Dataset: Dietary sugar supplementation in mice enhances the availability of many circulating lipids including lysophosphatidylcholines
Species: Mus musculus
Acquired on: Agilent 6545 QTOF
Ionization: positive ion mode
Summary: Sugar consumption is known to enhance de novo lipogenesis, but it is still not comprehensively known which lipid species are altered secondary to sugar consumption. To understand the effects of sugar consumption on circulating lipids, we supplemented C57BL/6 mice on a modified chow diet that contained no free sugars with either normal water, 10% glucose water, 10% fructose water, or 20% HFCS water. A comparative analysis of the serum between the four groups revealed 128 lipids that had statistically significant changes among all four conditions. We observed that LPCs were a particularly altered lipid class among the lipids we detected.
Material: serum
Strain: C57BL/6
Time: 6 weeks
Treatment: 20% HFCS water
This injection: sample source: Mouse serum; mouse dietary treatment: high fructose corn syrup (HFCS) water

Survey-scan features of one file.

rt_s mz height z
769 153.1 8.9e2 -
769 195.2 3.8e2 -
769 205.2 2.8e2 -
770 163.1 5.4e2 -
770 251.2 3.6e2 -
770 233.2 3.2e2 -
770 383.4 6.8e2 -
770 514.3 5.6e2 -
770 167.1 5.3e2 -
770 237.2 4.6e2 -
770 181.2 4.4e2 -
771 297.3 4.3e2 -
771 223.2 3.8e2 -
772 341.4 1.2e3 -
772 290.3 1.1e3 -
772 177.2 4.9e2 -
772 422.3 4.6e2 -
772 227.2 4.6e2 -
772 462.8 1.1e3 -
774 484.4 3.0e2 -
776 616.5 3.6e2 -
777 411.4 4.5e2 -
779 716.4 3.5e2 -
780 792.8 3.6e2 -
781 508.5 3.3e2 -
782 286.9 3.6e2 -
783 848.5 4.7e2 -
785 702.2 6.6e2 1
786 704.2 3.3e2 -
790 814.8 3.9e2 -
790 836.8 3.0e2 -
791 678.6 3.7e2 -
791 796.6 3.3e2 -
792 376.3 9.4e2 -
792 620.6 7.0e2 -
792 616.5 3.6e2 -
792 254.2 6.4e2 -
792 442.3 3.3e2 -
793 268.3 8.1e2 -
793 382.4 6.0e2 -
